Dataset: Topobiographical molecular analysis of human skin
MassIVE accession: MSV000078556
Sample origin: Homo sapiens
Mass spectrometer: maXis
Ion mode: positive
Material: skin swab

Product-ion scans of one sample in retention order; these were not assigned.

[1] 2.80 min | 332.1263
Ion m/z	Int.
149.058	999
151.074	215
105.031	189
150.060	141
137.057	128
287.128	96
181.062	79
221.048	66
255.095	64
119.049	60
229.026	58
246.042	53
259.110	53
182.070	51
183.087	51
251.044	51
303.093	51
169.075	49
170.031	49
197.069	49
227.103	49
291.079	49
291.208	49
110.982	47
237.097	47
259.071	47
109.066	45
122.036	45
129.067	45
200.078	45
271.007	45
281.165	45
286.109	45
313.138	45
313.165	45
94.039	43

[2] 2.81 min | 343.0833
Ion m/z	Int.
163.074	999
181.048	757
105.032	379
325.091	199
199.057	157
164.078	137
183.053	53
163.133	51
234.989	46
270.072	44
326.089	44
106.033	43
323.222	41
182.050	38
213.168	38
127.072	37
171.069	36
315.134	36
137.026	34
177.084	34
181.097	34
263.080	34
191.037	33
311.173	33
341.147	33
341.286	33
97.071	31
100.077	31
108.019	31
155.069	31
170.028	31
185.113	31
221.100	31
237.048	31
279.724	31
291.104	31

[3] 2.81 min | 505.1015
Ion m/z	Int.
267.153	999
181.046	949
494.127	724
126.038	699
204.074	674
227.159	674
345.117	649
213.120	599
224.077	599
137.098	575
193.049	575
377.190	575
502.111	575
151.035	549
247.138	549
356.139	549
451.136	549
177.158	524
256.231	524
293.043	524
410.109	524
454.254	524
107.127	500
335.111	500
343.151	500
399.111	500
502.217	500
503.206	500
199.064	475
211.174	475
487.108	475
291.033	425

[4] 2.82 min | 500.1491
Ion m/z	Int.
181.048	999
343.102	343
325.089	176
199.059	153
337.101	149
182.050	101
200.063	97
123.047	74
143.104	68
151.039	68
151.109	61
163.078	59
185.114	54
261.119	54
267.166	54
291.123	54
343.059	54
344.097	54
97.065	52
126.998	52
177.090	52
194.080	52
285.126	52
349.091	52
97.026	50
126.056	50
138.034	50
287.097	50
98.067	47
137.024	47
175.137	47
338.108	47
347.236	47
103.016	45
114.882	45
145.065	45

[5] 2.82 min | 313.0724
Ion m/z	Int.
149.058	999
105.032	474
151.037	197
280.146	118
184.073	109
296.083	109
297.680	109
209.072	105
106.035	101
209.108	101
311.181	101
95.081	97
145.061	97
225.090	97
272.260	97
305.118	97
152.073	92
211.095	92
255.109	92
287.073	92
129.047	88
212.102	88
230.138	88
233.225	88
253.046	88
123.111	84
150.060	84
169.052	84
181.049	84
289.260	84
202.156	80
209.147	80
249.205	80
287.154	80
287.984	80
133.061	63

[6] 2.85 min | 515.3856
Ion m/z	Int.
143.014	999
329.214	380
268.161	130
145.010	112
399.843	112
385.085	101
257.247	97
181.048	93
267.091	93
149.053	89
151.035	89
199.067	89
311.092	89
438.119	89
152.044	86
161.025	86
228.167	86
267.155	86
331.220	86
400.109	82
137.020	78
163.078	78
172.114	78
173.075	78
203.141	78
273.113	78
328.073	78
404.120	78
483.201	78
109.097	75
343.102	75
351.048	75
366.136	75
433.163	75
457.318	75
477.306	75

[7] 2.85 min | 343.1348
Ion m/z	Int.
163.073	999
105.032	500
181.048	190
164.079	172
177.089	98
254.084	77
140.046	74
299.129	71
294.157	69
121.067	66
283.099	66
301.133	66
123.077	63
288.176	63
299.165	63
137.026	61
286.218	61
103.038	58
153.054	58
215.144	58
253.106	58
313.115	58
106.039	55
107.088	55
151.069	55
207.116	55
275.253	55
302.150	55
305.305	55
343.132	55
157.084	53
163.131	53
203.135	53
216.040	53
257.155	53
296.114	53

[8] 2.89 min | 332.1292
Ion m/z	Int.
149.058	999
105.032	229
150.061	130
106.036	46
233.121	34
181.066	32
259.170	32
123.117	31
285.113	31
128.107	30
179.071	30
185.110	30
251.044	30
264.081	30
310.034	30
149.092	29
155.031	29
167.073	29
211.081	29
242.032	29
255.178	29
273.974	29
115.976	27
238.059	27
267.154	27
295.024	27
166.978	26
183.100	26
193.104	26
216.122	26
239.118	26
253.093	26
288.997	26
272.148	25
276.104	25
289.030	25

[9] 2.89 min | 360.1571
Ion m/z	Int.
163.073	999
105.033	344
164.077	181
116.051	120
247.094	41
235.074	39
216.052	35
266.078	35
103.997	34
191.065	34
142.076	33
158.930	33
177.979	33
208.208	31
253.093	31
303.242	31
344.112	31
166.074	30
185.115	30
203.992	30
263.074	30
109.065	29
145.075	29
165.133	29
207.097	29
218.064	29
358.259	29
115.076	27
153.090	27
291.086	27
79.993	26
155.064	26
187.057	26
297.169	26
106.038	24
307.185	19

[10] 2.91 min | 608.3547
Ion m/z	Int.
267.153	999
365.133	217
268.158	191
337.101	165
591.351	125
512.661	121
366.136	118
605.990	118
328.166	110
547.334	110
291.123	99
371.164	99
327.087	95
123.078	92
183.049	92
283.092	92
374.692	88
517.213	88
606.364	88
284.033	84
313.133	84
390.079	84
527.263	84
187.068	81
297.138	81
364.172	81
331.014	77
361.038	77
485.113	77
137.059	73
197.083	73
210.149	73
263.119	73
309.156	73
415.141	73
466.677	73

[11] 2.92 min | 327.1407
Ion m/z	Int.
285.276	999
137.059	481
295.132	355
303.286	252
163.075	242
133.063	202
286.282	193
325.195	159
267.268	156
109.101	143
151.071	133
283.206	116
201.181	113
263.101	113
202.081	110
243.237	110
325.162	110
143.013	106
173.152	106
225.084	106
274.089	103
124.084	100
105.069	96
173.114	93
122.037	90
149.060	90
123.078	86
129.090	86
287.287	86
116.051	83
147.043	83
283.089	83
107.085	80
123.115	80
128.154	80
143.092	80

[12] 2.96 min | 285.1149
Ion m/z	Int.
283.147	999
261.046	565
183.097	556
243.228	530
123.117	452
113.057	374
245.072	365
109.098	330
105.071	304
125.092	304
139.113	296
163.111	287
134.110	278
187.171	278
247.242	278
191.076	261
213.192	252
253.147	252
258.067	243
88.075	235
163.146	235
137.066	226
145.123	226
184.086	226
205.127	226
225.218	226
239.155	226
149.133	217
275.319	217
95.085	209
113.015	209
130.072	209
133.089	209
143.111	209
254.008	209
257.248	209

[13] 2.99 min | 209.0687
Ion m/z	Int.
177.054	999
191.068	582
149.058	452
181.087	278
103.054	239
121.064	208
178.053	181
134.034	170
122.065	162
141.054	154
163.073	150
207.140	150
195.059	147
207.108	147
194.053	135
149.094	131
131.049	127
117.029	112
133.102	104
147.038	100
175.076	100
125.092	96
147.072	96
150.057	96
161.040	96
167.140	93
205.135	93
123.078	89
125.983	89
133.073	89
153.052	89
163.029	89
189.089	89
190.029	89
115.074	85
161.018	85

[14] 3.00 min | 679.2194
Ion m/z	Int.
365.138	999
337.103	465
366.137	213
338.105	106
367.142	86
339.148	64
163.073	62
151.053	60
573.166	60
307.121	55
380.076	55
267.120	53
327.670	53
303.200	51
341.238	51
374.065	51
406.006	51
489.216	51
104.050	49
109.066	49
181.052	49
208.079	49
379.162	49
389.067	49
584.185	49
107.083	47
130.065	47
141.986	47
207.065	47
218.996	47
473.068	47
550.845	47
182.090	44
184.054	44
226.114	44
261.146	44

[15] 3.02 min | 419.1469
Ion m/z	Int.
205.085	999
217.086	514
235.095	374
383.145	244
145.063	235
167.067	231
265.105	228
173.058	210
247.095	205
190.060	200
330.108	188
401.158	171
117.070	149
206.088	130
115.053	115
156.056	109
331.114	92
155.059	90
157.061	89
223.094	87
174.061	78
203.067	77
116.056	73
128.061	73
236.101	71
187.078	70
339.122	68
266.109	67
172.112	62
193.080	62
231.102	60
218.080	59
207.066	57
384.155	57
215.070	53
219.099	53

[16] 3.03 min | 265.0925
Ion m/z	Int.
217.085	999
205.086	885
263.125	876
173.057	562
203.065	533
190.060	504
249.145	485
227.060	352
135.115	343
229.144	343
209.115	324
249.067	305
159.086	286
207.138	286
194.089	276
204.063	276
206.082	276
145.064	257
201.098	257
187.090	238
143.108	229
207.093	229
95.083	219
115.048	219
130.063	219
153.021	219
170.026	219
170.070	219
191.100	219
105.066	209
117.075	209
122.072	209
155.059	209
173.125	209
191.178	209
203.141	209

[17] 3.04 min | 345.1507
Ion m/z	Int.
163.073	999
105.032	311
137.064	170
164.075	149
177.088	149
181.045	116
131.051	105
311.126	91
221.113	88
93.970	72
195.099	70
151.082	67
178.075	65
153.065	63
173.096	60
213.120	60
290.188	60
291.104	60
127.004	58
197.019	58
226.075	58
116.059	56
162.063	56
203.106	56
311.185	56
329.185	56
106.036	53
167.075	53
178.099	53
141.962	51
170.077	51
203.067	51
219.005	51
228.146	51
115.047	49
227.057	49

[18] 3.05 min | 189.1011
Ion m/z	Int.
125.094	999
171.099	511
97.101	300
107.084	174
135.079	98
93.069	72
172.103	67
126.099	61
125.056	47
170.161	47
98.100	45
143.105	43
167.974	43
129.981	41
147.040	41
154.093	41
105.030	39
127.096	39
136.081	39
149.063	39
169.019	39
100.964	37
148.018	37
149.967	37
173.106	37
133.097	35
153.088	31
155.107	27

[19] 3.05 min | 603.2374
Ion m/z	Int.
415.160	999
245.069	662
365.133	406
227.058	391
263.080	377
209.047	223
246.069	198
416.170	187
291.157	135
417.161	124
182.058	110
225.152	102
425.765	95
239.115	91
413.141	91
434.176	91
133.025	88
140.007	88
149.012	88
289.088	88
107.045	84
179.068	84
291.126	84
294.215	84
455.318	84
573.061	84
127.067	80
261.104	80
402.168	80
510.138	80
197.075	77
269.135	77
305.072	77
355.161	77
399.191	77
163.073	73

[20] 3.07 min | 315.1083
Ion m/z	Int.
149.058	999
105.032	451
133.061	190
150.062	174
261.128	111
106.038	103
237.081	100
191.101	92
128.057	81
250.144	73
297.199	68
165.051	62
313.052	62
148.079	60
151.101	60
218.035	60
92.980	57
159.078	57
302.055	57
312.022	57
138.132	54
142.987	54
281.151	54
295.099	54
313.200	54
147.045	52
151.062	52
183.089	52
195.095	52
198.064	52
219.199	52
223.125	52
265.180	52
275.190	52
279.092	52
295.058	52

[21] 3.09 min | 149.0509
Ion m/z	Int.
105.033	999
106.032	131
109.028	126
132.002	102
147.040	102
110.006	92

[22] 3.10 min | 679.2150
Ion m/z	Int.
365.134	999
337.100	522
366.136	263
338.104	261
149.058	94
339.111	73
181.091	69
365.184	69
189.113	62
419.128	62
129.101	57
199.112	57
161.055	53
336.189	53
383.958	53
433.160	53
176.117	50
343.228	50
403.261	50
246.916	48
283.092	48
338.156	48
430.182	48
438.681	48
457.105	48
536.189	48
601.271	48
627.661	48
645.508	48
106.039	46
164.080	46
166.095	46
205.033	46
367.146	46
679.205	46
137.064	44

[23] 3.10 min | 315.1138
Ion m/z	Int.
149.058	999
107.047	443
105.032	308
133.065	101
173.130	94
150.063	84
103.057	75
276.078	70
180.076	67
129.051	65
271.030	65
121.062	63
151.032	63
177.969	63
203.070	63
219.108	63
275.117	63
147.068	60
155.139	60
168.136	60
194.108	58
153.024	55
155.106	55
296.069	55
301.209	55
129.070	53
209.064	53
252.199	53
313.316	53
108.053	51
143.101	51
159.106	51
182.050	51
193.115	51
240.157	51
279.198	51

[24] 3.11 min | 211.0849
Ion m/z	Int.
149.059	999
105.032	504
150.063	142
106.035	38
151.061	28
98.980	22
145.032	22
177.089	22
172.033	21
107.034	20
180.091	20
179.036	19
133.101	17
153.086	17
143.035	16
177.049	16
173.132	15

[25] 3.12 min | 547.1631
Ion m/z	Int.
337.103	999
338.108	370
233.077	122
181.044	90
482.494	64
234.083	61
153.052	55
140.083	44
515.437	43
143.113	38
149.009	38
149.063	36
185.079	36
248.992	36
327.148	36
184.075	33
309.275	33
186.128	32
219.208	32
238.218	32
241.213	32
266.013	32
283.022	32
339.110	32
106.041	30
187.076	30
279.085	30
339.009	30
378.164	30
459.318	30
495.343	30
503.126	30
199.059	29
223.167	29
248.916	29
317.047	29

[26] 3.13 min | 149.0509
Ion m/z	Int.
105.033	999
106.035	316
103.855	66
130.967	63

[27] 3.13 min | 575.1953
Ion m/z	Int.
365.134	999
366.137	233
367.137	138
233.077	117
381.040	67
573.499	47
337.106	43
573.032	43
171.100	38
137.059	37
299.211	37
151.038	35
160.992	35
449.157	35
149.059	34
150.062	34
186.085	34
189.113	34
319.075	34
177.055	32
221.004	32
239.094	32
253.134	32
280.163	32
297.035	32
331.141	32
541.172	32
179.063	31
243.132	31
261.105	31
428.234	31
209.107	29
238.983	29
272.134	29
373.043	29
531.160	29

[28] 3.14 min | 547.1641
Ion m/z	Int.
337.103	999
338.106	273
233.076	166
181.048	80
343.100	75
339.108	67
545.185	61
309.159	53
337.199	46
207.096	44
273.017	44
165.067	43
185.077	43
218.120	41
271.259	41
295.140	41
103.020	39
338.014	39
530.298	39
147.081	38
215.118	38
306.087	38
325.083	38
341.128	38
475.185	38
163.990	36
238.946	36
243.128	36
337.038	36
380.231	36
413.203	36
543.367	36
117.072	34
131.083	34
285.046	34
375.142	34

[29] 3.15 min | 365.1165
Ion m/z	Int.
310.199	999
248.129	894
267.082	736
329.215	710
238.194	683
250.069	657
363.128	657
251.211	604
289.176	604
309.159	604
326.224	604
328.209	604
168.977	578
200.050	578
343.029	578
199.775	552
248.152	552
257.994	552
305.135	552
117.055	526
119.049	526
168.069	526
201.069	526
218.064	526
258.083	526
272.118	526
303.288	526
133.064	500
169.831	500
349.202	500
116.053	473
163.074	447
363.174	421

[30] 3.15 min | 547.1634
Ion m/z	Int.
337.103	999
233.076	200
338.106	171
335.177	90
181.047	55
185.073	51
371.110	48
337.190	46
303.682	43
234.088	41
183.049	40
150.987	38
365.209	38
108.042	36
109.026	36
182.059	36
197.011	36
255.150	36
307.142	36
475.146	36
526.987	36
106.065	35
131.085	35
133.082	35
214.043	35
221.048	35
277.133	35
300.075	35
305.062	35
347.117	35
109.090	33
271.096	33
333.134	33
110.039	32
153.090	32
210.082	32

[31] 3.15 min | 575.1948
Ion m/z	Int.
365.134	999
233.076	230
366.138	165
367.147	87
337.107	74
573.242	67
153.994	53
253.121	48
323.050	45
283.007	43
313.136	43
377.213	43
234.082	42
276.041	42
318.117	42
261.111	40
328.181	40
333.137	40
382.044	40
293.291	38
313.084	38
263.124	37
288.041	37
572.176	37
107.044	35
235.066	35
294.969	35
351.033	35
181.045	33
196.082	33
306.164	33
312.117	33
573.299	33
207.090	32
265.002	32
283.126	32

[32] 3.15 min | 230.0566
Ion m/z	Int.
149.059	999
211.095	807
105.032	493
150.063	374
212.100	182
106.035	136
218.064	112
123.041	90
213.097	78
178.999	73
227.120	73
197.008	66
228.231	66
189.122	63
205.138	63
210.195	61
98.923	58
110.073	58
198.128	58
216.140	58
103.071	56
142.966	56
211.129	56
111.074	53
119.051	53
175.110	53
194.058	53
132.087	51
135.113	51
160.991	51
222.043	51
115.078	49
215.142	49
151.038	46
216.026	46

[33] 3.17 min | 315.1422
Ion m/z	Int.
149.058	999
107.048	602
133.063	338
105.032	264
150.060	200
134.067	112
191.108	100
313.054	97
105.068	81
209.072	74
296.088	67
177.086	64
202.159	59
148.115	57
155.082	57
190.069	57
295.059	57
313.210	57
104.056	55
222.043	55
225.109	55
250.151	55
227.057	52
297.146	52
311.092	52
108.052	50
127.058	50
133.108	50
137.136	50
147.074	50
169.081	50
179.140	50
184.102	50
219.061	50
112.080	48
152.046	48

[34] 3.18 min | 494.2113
Ion m/z	Int.
297.146	999
315.155	492
169.049	244
151.035	225
107.048	214
279.133	203
298.149	184
149.059	176
185.073	143
251.110	139
491.272	135
267.052	131
316.163	131
283.150	128
173.075	120
295.129	113
404.156	105
134.069	98
215.019	98
177.090	94
219.077	94
223.071	94
152.040	86
199.069	86
281.135	86
303.028	86
389.177	86
197.064	83
211.072	83
223.113	83
240.026	83
251.051	83
443.223	83
459.152	83
153.057	79
200.064	79

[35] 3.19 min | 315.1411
Ion m/z	Int.
149.058	999
105.033	278
133.066	202
107.047	195
150.058	132
282.175	94
108.052	88
151.045	70
297.171	61
140.144	58
255.232	58
111.116	54
151.065	54
213.113	54
192.999	52
226.120	52
241.192	52
295.042	52
163.073	49
165.089	49
172.116	49
219.076	49
277.130	49
149.131	47
177.089	47
191.098	47
228.043	47
257.186	47
267.039	47
295.123	47
106.035	45
123.111	45
132.055	45
133.018	45
160.990	45
165.128	45

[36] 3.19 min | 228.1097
Ion m/z	Int.
149.059	999
105.032	355
150.062	154
211.093	77
191.106	59
106.033	55
109.103	53
195.101	48
145.016	45
151.067	34
226.111	34
197.011	33
207.056	33
225.066	33
107.090	32
226.183	32
180.014	31
184.988	31
105.087	29
151.038	28
127.108	27
163.937	27
195.140	27
95.046	24
105.068	24
175.108	24
200.047	24
213.116	24
126.094	23
133.020	23
193.126	23
194.039	23
209.115	23

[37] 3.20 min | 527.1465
Ion m/z	Int.
181.048	999
343.101	272
185.081	160
325.090	119
153.054	116
199.058	114
182.052	110
140.045	78
344.106	66
420.143	63
125.057	60
145.049	59
126.061	48
233.076	48
301.110	48
171.067	45
114.106	41
271.944	41
525.340	40
109.028	38
184.073	38
185.188	37
181.013	35
183.053	35
219.016	35
357.218	35
371.112	35
415.684	35
491.060	35
138.027	34
149.058	34
211.092	34
212.104	34
217.102	34
344.157	34
180.968	32

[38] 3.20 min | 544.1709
Ion m/z	Int.
337.103	999
181.048	497
343.098	189
182.051	182
149.060	178
199.056	169
233.074	137
338.107	137
153.053	96
335.154	85
315.119	80
185.080	78
283.079	72
325.092	70
197.952	61
334.169	61
219.111	59
292.077	59
316.120	56
541.397	56
160.992	54
189.089	54
251.145	54
395.980	54
105.032	50
125.065	50
145.070	50
225.115	50
265.106	50
275.084	50
162.061	48
172.064	48
183.051	48
317.121	48
137.061	46
144.018	46

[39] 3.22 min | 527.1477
Ion m/z	Int.
181.048	999
185.079	241
343.101	175
325.089	144
199.058	132
182.054	87
153.053	79
154.060	46
140.046	41
155.066	36
284.079	36
321.177	35
207.101	33
125.059	32
110.035	31
183.054	29
344.107	29
319.147	26
184.073	25
229.047	23
346.107	23
411.197	23
161.000	22
267.062	22
286.114	22
138.024	21
388.119	21
210.114	20
256.123	20
283.068	20
326.088	19
171.065	18
241.068	18
303.159	18
360.143	18
424.162	18

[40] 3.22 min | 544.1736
Ion m/z	Int.
337.103	999
181.048	597
233.075	208
343.099	205
185.079	189
199.058	135
153.051	128
154.061	122
149.059	114
338.108	105
171.062	80
182.052	80
140.046	71
184.075	68
227.091	60
335.143	59
123.041	57
105.034	48
153.083	43
383.215	43
125.059	42
274.027	42
395.110	42
516.282	40
207.098	38
294.167	38
315.133	38
334.161	38
108.020	37
307.191	37
349.110	37
400.973	37
415.141	37
225.111	35
313.108	35
335.179	35
